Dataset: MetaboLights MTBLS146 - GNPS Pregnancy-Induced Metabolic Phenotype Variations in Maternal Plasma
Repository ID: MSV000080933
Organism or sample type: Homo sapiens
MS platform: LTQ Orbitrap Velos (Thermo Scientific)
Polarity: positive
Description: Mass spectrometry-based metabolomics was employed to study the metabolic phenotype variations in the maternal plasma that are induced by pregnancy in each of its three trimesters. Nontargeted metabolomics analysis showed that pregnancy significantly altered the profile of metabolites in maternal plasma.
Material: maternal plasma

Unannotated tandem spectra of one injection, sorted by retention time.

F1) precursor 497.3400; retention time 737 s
MZ,Rel. Int.
478.740,100
479.667,53
185.156,4

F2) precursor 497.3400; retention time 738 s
MZ,Rel. Int.
478.673,100
479.587,62
185.132,4

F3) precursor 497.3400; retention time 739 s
MZ,Rel. Int.
478.662,100
479.573,61
185.138,4

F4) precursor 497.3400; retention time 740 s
MZ,Rel. Int.
478.686,100
479.529,61
185.141,4

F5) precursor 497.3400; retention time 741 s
MZ,Rel. Int.
184.116,100
479.385,63
185.075,7
479.991,4

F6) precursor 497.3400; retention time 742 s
MZ,Rel. Int.
478.656,100
479.569,50
185.096,4

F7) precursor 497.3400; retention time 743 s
MZ,Rel. Int.
478.682,100
479.569,60
185.126,4

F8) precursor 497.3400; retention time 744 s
MZ,Rel. Int.
478.678,100
479.520,57
185.196,4

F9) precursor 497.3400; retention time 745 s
MZ,Rel. Int.
478.655,100
479.400,32
185.092,3

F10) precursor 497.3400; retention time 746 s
MZ,Rel. Int.
478.679,100
479.451,43
185.120,3

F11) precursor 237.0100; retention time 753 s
MZ,Rel. Int.
193.005,100
208.979,74
206.982,37
204.958,24
179.029,10
194.017,5
177.065,5
223.020,4

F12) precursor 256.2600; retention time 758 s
MZ,Rel. Int.
88.073,100
102.105,98
116.119,43
130.143,24
144.144,17
186.188,16
172.167,13
200.179,13
97.123,10
214.210,10
83.111,8
95.107,7
121.120,6
74.070,5
149.185,5
109.131,4
135.121,4
81.115,4
86.071,4
241.137,4
226.112,4
238.200,4
228.274,3

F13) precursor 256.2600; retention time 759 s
MZ,Rel. Int.
102.134,100
88.112,91
116.148,45
130.116,17
186.223,16
172.187,15
144.158,15
200.181,13
100.101,9
214.174,9
85.110,8
135.177,5
111.132,5
226.197,5
149.135,4
241.210,4
212.889,3

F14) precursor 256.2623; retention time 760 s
MZ,Rel. Int.
116.149,100
130.127,53
158.147,44
172.216,42
186.207,36
144.188,32
200.184,31
100.101,21
107.089,15
121.147,14
241.154,11
114.079,11
238.232,10
125.132,9
227.113,5
225.269,5
163.121,5
239.220,5
212.221,5
224.072,5
177.206,4
219.278,4
123.154,3
137.183,3
184.233,3
201.193,3

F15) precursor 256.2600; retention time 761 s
MZ,Rel. Int.
88.123,100
102.120,89
116.118,39
130.156,18
172.199,15
200.244,13
158.186,12
144.085,12
97.133,10
214.250,9
100.084,8
83.104,8
74.090,6
107.129,5
93.131,5
225.213,4
111.150,4
86.110,4
228.245,3
149.156,3
227.057,3

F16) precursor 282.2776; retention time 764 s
MZ,Rel. Int.
149.155,100
163.203,75
177.219,64
191.196,54
184.213,47
212.258,46
198.218,42
128.150,40
156.200,40
142.157,38
165.198,35
170.190,33
139.169,30
153.144,27
195.201,18
240.295,15
100.120,15
205.250,11
141.181,7
127.171,7
155.174,7
207.238,6
248.131,5
266.226,5
193.232,5
250.292,4

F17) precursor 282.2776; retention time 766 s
MZ,Rel. Int.
265.284,100
149.158,10
163.180,7
135.159,7
177.189,7
212.207,5
191.168,5
125.135,4
265.887,4
198.179,4
128.117,4
151.160,4
165.176,4
142.176,4
114.135,4
184.166,4
123.155,4
170.177,3
139.133,3

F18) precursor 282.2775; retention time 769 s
MZ,Rel. Int.
265.285,100
247.297,81
149.138,11
163.157,8
135.123,8
95.132,6
177.201,5
191.200,5
198.192,5
151.173,5
212.229,4
142.168,4
137.155,4
170.156,4
123.160,4
226.254,4
165.172,4
128.137,4
184.182,4
121.145,3

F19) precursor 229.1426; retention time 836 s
MZ,Rel. Int.
211.172,100
147.090,37
129.102,34
193.136,13
187.141,7
199.015,6
197.090,6
83.098,5
201.141,4
141.092,4

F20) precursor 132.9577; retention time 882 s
MZ,Rel. Int.
88.996,100
101.027,77
87.122,11
88.047,5

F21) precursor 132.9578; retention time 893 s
MZ,Rel. Int.
88.993,100
101.054,70
87.121,10
105.099,9
88.065,5

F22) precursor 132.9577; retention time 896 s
MZ,Rel. Int.
88.969,100
101.021,81
87.076,12
105.072,7
88.105,5
90.035,3

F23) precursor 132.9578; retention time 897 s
MZ,Rel. Int.
89.024,100
101.068,73
87.074,12

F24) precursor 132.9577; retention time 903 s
MZ,Rel. Int.
89.005,100
101.062,63
86.113,7
88.061,6
90.085,3

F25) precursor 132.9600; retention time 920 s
MZ,Rel. Int.
88.971,100
100.995,64
87.101,10
105.067,5
88.044,5
86.080,4

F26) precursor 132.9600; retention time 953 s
MZ,Rel. Int.
89.012,100
101.042,49
87.110,11
105.091,5
88.119,4
90.058,4

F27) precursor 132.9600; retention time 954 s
MZ,Rel. Int.
88.969,100
101.022,50
87.033,12
86.091,6
88.106,4
105.100,4

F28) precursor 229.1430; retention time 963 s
MZ,Rel. Int.
211.195,100
147.102,42
129.103,37
193.141,11
197.045,8
111.129,7
199.016,6
141.146,4
101.124,3

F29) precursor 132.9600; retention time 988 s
MZ,Rel. Int.
88.985,100
101.003,39
87.085,10
105.042,5
86.096,4
90.093,3
88.010,3

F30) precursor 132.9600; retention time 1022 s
MZ,Rel. Int.
88.985,100
100.995,27
87.033,10
105.084,4
88.060,3

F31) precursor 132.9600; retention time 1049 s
MZ,Rel. Int.
88.962,100
101.011,28
87.015,10
105.083,5
90.008,3
115.049,3

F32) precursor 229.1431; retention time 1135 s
MZ,Rel. Int.
211.148,100
147.091,46
129.104,37
193.129,12
111.072,8
83.084,5
196.995,5
141.118,5

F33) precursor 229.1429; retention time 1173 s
MZ,Rel. Int.
211.151,100
147.094,46
129.104,39
193.140,11
111.121,7
141.130,5
196.995,4

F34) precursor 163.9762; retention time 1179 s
MZ,Rel. Int.
131.949,100
133.973,56
117.993,20
135.040,4
136.055,3

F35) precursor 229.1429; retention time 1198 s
MZ,Rel. Int.
211.138,100
147.097,43
129.103,39
193.121,11
111.094,8
141.099,5
197.023,5
